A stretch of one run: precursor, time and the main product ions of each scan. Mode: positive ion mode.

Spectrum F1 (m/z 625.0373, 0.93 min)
477.988:4
540.005:10
558.016:4
622.029:100
623.032:18

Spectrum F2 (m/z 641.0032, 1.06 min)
518.006:9
540.003:9
562.011:7
582.011:8
601.897:5
602.025:100
603.024:23
622.033:5
637.971:5
640.998:11

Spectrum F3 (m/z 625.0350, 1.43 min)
477.989:4
540.006:10
558.016:4
622.030:100
623.033:17

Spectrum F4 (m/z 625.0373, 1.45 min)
477.989:4
540.005:10
558.015:4
622.029:100
623.032:18

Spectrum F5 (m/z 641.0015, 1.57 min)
540.007:5
562.006:5
582.014:8
602.023:100
603.025:18
622.035:5
637.982:4
641.004:9

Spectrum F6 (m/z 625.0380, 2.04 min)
477.989:4
540.005:11
558.016:4
622.029:100
623.032:17

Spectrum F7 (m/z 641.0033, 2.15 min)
518.004:9
538.018:5
540.000:6
582.014:10
601.934:8
602.024:100
603.025:22
622.052:4
637.969:10
641.007:4

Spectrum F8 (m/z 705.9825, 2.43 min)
602.022:23
644.009:100
644.869:4
645.016:14
705.981:29

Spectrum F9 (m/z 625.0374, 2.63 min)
477.989:4
540.005:10
558.017:4
622.029:100
623.032:17

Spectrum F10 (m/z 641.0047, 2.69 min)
518.003:7
540.005:13
542.003:4
562.016:4
582.025:11
602.023:100
603.034:14
622.025:7
637.968:7

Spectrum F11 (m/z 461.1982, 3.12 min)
459.183:27
461.197:100

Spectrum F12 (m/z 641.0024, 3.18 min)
457.986:5
517.993:5
540.012:6
562.016:8
582.013:11
602.023:100
603.019:17
622.032:8

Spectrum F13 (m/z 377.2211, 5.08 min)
375.206:12
377.220:100

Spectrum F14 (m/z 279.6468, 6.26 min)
86.098:27
104.107:78
112.990:42
136.932:36
154.942:36
184.072:100
190.961:38
198.966:28
216.977:29
228.980:29

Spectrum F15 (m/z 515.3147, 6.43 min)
86.097:7
104.107:45
146.981:18
313.274:24
314.277:4
459.248:100
460.251:15
478.330:9
485.778:3
515.314:5

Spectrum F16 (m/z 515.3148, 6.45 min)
86.097:6
104.107:49
146.982:18
184.073:4
313.274:24
314.275:4
459.248:100
460.251:13
478.330:8
515.315:4

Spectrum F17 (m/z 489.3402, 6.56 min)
184.072:7
269.247:7
401.161:4
419.178:14
437.189:9
489.340:100

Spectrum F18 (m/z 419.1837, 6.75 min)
141.089:7
146.982:12
221.052:12
285.106:4
319.196:4
321.144:30
322.144:4
341.175:5
359.190:10
419.182:100

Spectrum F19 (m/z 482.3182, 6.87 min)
283.262:100
284.266:22
285.270:3
341.304:20
342.307:6
482.312:3

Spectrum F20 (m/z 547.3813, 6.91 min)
120.965:3
146.982:20
184.073:4
207.999:3
341.304:14
342.303:3
475.210:2
487.281:13
488.283:4
547.381:100

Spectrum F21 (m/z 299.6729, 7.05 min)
104.108:53
112.991:21
124.999:18
131.002:28
136.932:16
154.942:20
184.072:100
198.967:19
216.978:19
228.978:17

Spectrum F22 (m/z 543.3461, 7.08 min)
86.097:6
104.107:42
146.982:19
184.074:3
341.305:19
342.307:3
487.280:100
488.283:16
506.364:4
543.346:3

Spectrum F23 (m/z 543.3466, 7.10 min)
86.097:5
104.107:41
146.982:19
184.073:5
341.304:18
443.251:3
477.228:3
487.279:100
488.284:17

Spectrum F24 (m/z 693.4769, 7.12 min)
184.073:38
185.071:2
693.475:100

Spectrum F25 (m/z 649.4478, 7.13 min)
184.073:63
185.074:3
646.407:2
647.410:2
649.451:100

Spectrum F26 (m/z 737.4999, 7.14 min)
184.073:66
185.056:3
283.018:17
477.318:16
478.318:11
734.471:5
735.448:4
737.503:100

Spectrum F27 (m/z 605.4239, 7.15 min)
104.108:1
184.073:10
341.303:1
342.308:2
343.311:1
463.301:1
477.228:1
561.290:1
605.424:100

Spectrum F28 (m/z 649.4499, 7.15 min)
184.073:53
185.075:2
646.408:3
649.451:100

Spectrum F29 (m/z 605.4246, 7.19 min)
184.072:16
282.275:1
341.303:4
342.310:4
463.308:1
534.259:1
605.424:100

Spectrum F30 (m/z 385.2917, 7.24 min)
185.816:6
283.262:20
284.268:6
385.293:100

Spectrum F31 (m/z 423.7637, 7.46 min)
85.029:100
86.098:14
144.100:15
155.008:18
184.074:11
247.084:15
351.186:22
369.192:21
369.302:19
387.202:28

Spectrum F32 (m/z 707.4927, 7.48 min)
184.072:18
185.074:1
311.293:2
504.260:1
528.437:1
628.251:1
646.258:1
704.440:1
705.459:1
707.492:100

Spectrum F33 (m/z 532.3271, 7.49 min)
102.091:9
311.294:100
312.297:23
408.345:8
532.328:40

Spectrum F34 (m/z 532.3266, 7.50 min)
102.092:11
311.294:100
312.297:23
408.344:7
532.328:36

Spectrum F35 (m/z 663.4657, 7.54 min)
184.072:26
311.292:5
463.219:2
622.035:5
661.412:2
663.465:100

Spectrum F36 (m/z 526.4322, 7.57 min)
89.060:60
133.085:100
155.013:22
177.111:45
184.072:84
327.201:36
341.303:93
342.308:17
354.310:14
524.380:16

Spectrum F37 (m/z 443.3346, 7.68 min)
155.012:4
184.072:4
325.311:15
441.237:7
443.335:100

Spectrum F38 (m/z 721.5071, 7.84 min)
184.072:22
185.077:2
373.210:3
519.260:3
719.500:2
721.508:100

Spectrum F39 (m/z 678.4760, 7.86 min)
184.073:100
185.078:5
678.481:41

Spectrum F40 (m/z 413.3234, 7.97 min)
311.295:16
312.298:4
413.324:100

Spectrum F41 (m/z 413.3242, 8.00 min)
184.069:1
184.888:1
217.103:1
311.294:14
312.296:4
413.324:100

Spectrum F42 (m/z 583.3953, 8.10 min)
184.069:5
184.888:5
519.258:6
558.016:7
580.363:4
580.852:4
583.392:100

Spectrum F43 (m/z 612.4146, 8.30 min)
184.069:4
612.415:100

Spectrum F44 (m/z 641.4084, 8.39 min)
184.074:4
339.319:4
341.317:4
561.376:4
606.395:6
639.396:20
641.407:100

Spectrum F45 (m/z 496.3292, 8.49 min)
158.964:16
226.951:11
441.210:5
494.568:100
496.331:30

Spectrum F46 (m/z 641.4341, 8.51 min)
125.095:4
184.072:3
189.106:4
206.053:3
227.128:7
283.262:9
638.422:4
639.398:6
639.510:4
641.432:100

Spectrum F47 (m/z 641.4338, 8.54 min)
117.089:3
184.073:4
283.264:10
639.410:4
641.435:100

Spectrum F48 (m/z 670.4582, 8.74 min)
158.961:3
184.077:6
622.026:11
623.033:5
670.457:100

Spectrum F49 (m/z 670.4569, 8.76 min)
129.986:3
158.963:3
184.074:7
226.950:5
280.185:4
622.033:7
623.023:3
670.458:100

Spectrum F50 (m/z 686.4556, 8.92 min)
158.966:3
177.112:3
184.074:9
339.288:3
686.455:100

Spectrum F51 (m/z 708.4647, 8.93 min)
133.085:7
184.073:23
216.922:7
705.494:7
706.468:17
708.469:100

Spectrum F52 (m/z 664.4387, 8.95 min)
144.076:2
177.112:2
184.075:3
184.887:3
252.874:2
622.023:8
661.461:6
662.415:2
662.476:2
664.441:100

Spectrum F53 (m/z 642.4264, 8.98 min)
133.084:2
639.446:2
642.427:100

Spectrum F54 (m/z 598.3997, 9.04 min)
133.085:2
158.964:5
184.072:2
184.884:2
226.948:4
595.378:2
596.059:3
598.398:100

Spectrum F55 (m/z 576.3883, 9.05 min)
158.961:2
184.886:3
346.784:2
576.386:100

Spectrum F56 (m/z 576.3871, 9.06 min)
89.061:3
226.952:2
244.844:2
346.793:4
441.339:2
473.279:2
576.387:100

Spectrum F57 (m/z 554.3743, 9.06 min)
90.976:2
158.964:2
166.089:2
216.924:4
226.951:4
551.389:3
551.638:3
552.407:2
554.374:100

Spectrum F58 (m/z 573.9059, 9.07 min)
184.888:94
346.787:75
437.200:69
571.373:74
572.035:100

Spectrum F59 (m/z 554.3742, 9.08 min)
90.974:3
158.968:3
166.090:2
184.890:4
216.922:4
226.950:5
551.634:5
554.373:100

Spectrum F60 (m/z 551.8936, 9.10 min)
226.946:100

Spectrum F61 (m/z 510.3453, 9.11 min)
128.954:4
508.509:3
508.582:100
510.347:78

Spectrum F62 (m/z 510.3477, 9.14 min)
85.031:4
177.110:3
184.887:5
270.313:3
508.300:4
508.526:6
508.582:100
510.346:38

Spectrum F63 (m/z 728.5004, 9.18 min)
184.072:10
216.921:4
226.951:6
252.876:2
255.927:4
265.957:3
320.862:8
388.851:4
456.832:3
728.503:100

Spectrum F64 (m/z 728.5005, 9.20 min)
184.073:7
226.952:5
252.875:8
265.961:3
320.856:10
388.852:7
456.838:3
589.489:3
725.482:3
728.500:100

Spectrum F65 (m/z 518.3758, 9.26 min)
242.843:6
305.126:15
361.191:100
362.198:25
417.256:53
418.259:19
451.376:31
452.378:7
473.318:17
474.322:9

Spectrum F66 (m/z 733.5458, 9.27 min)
90.977:3
158.965:5
184.072:18
184.889:2
226.951:10
731.510:3
733.544:100

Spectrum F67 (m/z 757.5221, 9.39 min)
158.965:4
184.073:32
216.924:5
226.950:16
352.899:4
601.517:3
757.520:100

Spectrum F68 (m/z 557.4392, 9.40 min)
90.977:7
158.962:7
216.921:11
226.950:19
284.810:4
557.441:100

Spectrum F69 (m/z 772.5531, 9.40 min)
119.086:4
158.963:4
184.072:100
185.076:6
226.950:24
362.926:4
430.912:5
772.547:17

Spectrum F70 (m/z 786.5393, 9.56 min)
158.962:5
164.010:5
184.073:100
185.076:6
216.920:4
226.951:17
320.864:4
643.463:5
742.464:4
786.541:65

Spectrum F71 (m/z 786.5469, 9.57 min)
86.096:4
158.964:8
184.073:100
185.075:7
226.952:10
605.552:4
723.558:4
741.453:4
784.485:6
786.542:91

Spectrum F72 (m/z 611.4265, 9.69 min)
158.966:7
184.072:50
200.951:29
216.920:6
226.950:9
282.282:7
310.314:11
608.465:13
609.477:7
611.423:100

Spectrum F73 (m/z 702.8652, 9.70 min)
90.978:5
158.962:17
184.073:100
185.075:4
226.951:91
255.230:4
269.242:4
294.938:4
362.926:14
430.910:5

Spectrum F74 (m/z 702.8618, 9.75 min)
90.978:9
129.988:4
158.962:18
184.073:75
185.076:4
226.950:100
294.938:4
362.924:14

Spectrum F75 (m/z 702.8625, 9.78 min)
90.976:8
129.989:5
158.961:28
184.072:75
226.950:100
227.953:5
265.960:4
294.938:9
362.925:18
430.911:13

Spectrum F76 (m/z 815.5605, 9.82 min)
158.964:9
184.073:31
216.922:7
226.951:26
252.872:5
265.964:10
320.865:5
813.546:4
815.562:100

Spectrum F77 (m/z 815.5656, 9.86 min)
90.977:6
129.987:6
158.964:10
184.072:23
216.920:12
226.950:27
388.846:6
673.516:6
815.563:100

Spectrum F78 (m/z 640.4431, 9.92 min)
90.975:5
158.968:7
164.923:5
197.972:7
216.921:5
226.949:15
265.965:9
640.445:100

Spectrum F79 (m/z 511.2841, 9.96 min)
142.938:27
158.961:4
160.951:4
492.548:3
508.581:100
509.586:50

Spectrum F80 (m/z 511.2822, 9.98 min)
142.938:40
158.963:5
184.887:5
508.582:100
509.583:44

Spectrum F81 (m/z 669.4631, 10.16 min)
90.977:11
129.988:9
158.963:39
216.920:7
226.951:100
265.956:8
294.947:5
362.924:6
622.024:8
669.471:69

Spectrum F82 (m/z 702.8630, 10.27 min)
90.977:7
129.985:5
158.964:29
226.951:100
265.963:5
294.939:6
320.860:3
362.925:11
430.913:5
699.497:5

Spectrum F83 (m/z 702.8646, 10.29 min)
90.976:9
129.990:6
158.964:23
184.072:3
226.951:100
265.962:7
294.943:3
362.924:10
430.918:6
699.491:5

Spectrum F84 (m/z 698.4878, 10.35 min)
90.977:13
129.986:4
158.963:14
197.973:4
216.916:5
226.951:100
294.941:4
362.926:8
559.491:4
698.491:73

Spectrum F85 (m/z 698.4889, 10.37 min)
90.978:10
129.989:5
158.964:32
218.918:11
226.950:100
294.938:12
362.930:14
430.913:7
695.490:7
698.488:94

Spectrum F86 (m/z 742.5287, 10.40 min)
158.963:13
226.948:28
255.230:35
265.963:29
283.262:100
284.266:17
311.293:31
312.291:14
340.320:31
742.528:71

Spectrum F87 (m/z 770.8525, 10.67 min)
90.978:6
158.963:16
226.951:100
227.953:4
265.963:10
294.937:6
362.927:20
430.915:13

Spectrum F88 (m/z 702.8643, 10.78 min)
90.977:9
129.987:3
158.963:25
216.923:4
226.951:100
227.954:4
265.963:8
294.942:7
362.927:17
430.916:6

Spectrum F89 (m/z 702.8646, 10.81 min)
90.977:6
129.986:3
158.963:28
226.951:100
227.955:5
265.961:8
294.939:4
362.927:13
430.912:8

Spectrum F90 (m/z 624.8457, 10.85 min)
226.950:5
477.987:4
540.004:11
558.018:3
622.029:100
623.031:17

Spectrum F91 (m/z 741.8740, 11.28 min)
90.977:9
129.986:17
158.964:19
197.975:10
200.951:9
216.922:9
226.950:100
265.961:85
362.924:11
401.935:14

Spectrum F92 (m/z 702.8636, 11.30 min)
90.978:7
129.987:3
158.964:23
226.950:100
265.960:4
294.938:5
362.927:11
430.915:6

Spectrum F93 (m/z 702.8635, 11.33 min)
90.977:5
158.963:20
226.951:100
227.954:3
265.961:5
294.938:5
362.926:14
430.909:6

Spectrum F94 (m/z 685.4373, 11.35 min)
685.438:100

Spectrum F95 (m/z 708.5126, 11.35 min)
226.951:11
439.204:8
495.267:68
496.271:24
551.332:93
552.332:41
607.391:100
608.397:46
663.455:90
664.460:38

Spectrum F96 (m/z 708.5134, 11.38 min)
439.198:9
495.267:65
496.271:18
551.328:91
552.333:36
607.392:90
608.396:42
663.456:100
664.457:42
665.464:9

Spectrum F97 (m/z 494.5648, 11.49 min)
90.954:1
90.977:17
158.964:24
226.951:16
270.314:3
494.565:100

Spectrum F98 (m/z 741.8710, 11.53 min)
129.988:34
158.963:36
197.973:11
200.950:10
226.950:100
265.961:98
362.925:12
401.935:13
430.913:13
599.518:8

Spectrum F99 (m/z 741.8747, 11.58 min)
90.977:14
129.987:27
158.964:25
197.974:13
226.950:86
265.962:100
294.939:10
362.926:12
401.945:9
430.913:8

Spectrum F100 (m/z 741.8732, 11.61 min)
129.987:20
158.962:19
197.975:12
226.951:98
265.961:100
266.964:8
294.938:7
333.951:7
362.921:9
401.933:12

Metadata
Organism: Mus musculus
Instrument: impact
Study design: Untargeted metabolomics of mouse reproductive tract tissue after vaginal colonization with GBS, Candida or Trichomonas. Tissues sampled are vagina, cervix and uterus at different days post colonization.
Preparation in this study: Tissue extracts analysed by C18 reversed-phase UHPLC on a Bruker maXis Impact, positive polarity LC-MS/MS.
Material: cervix
Treatment: GBS colonization
Method: C18 RP-UHPLC positive maXis Impact
Repository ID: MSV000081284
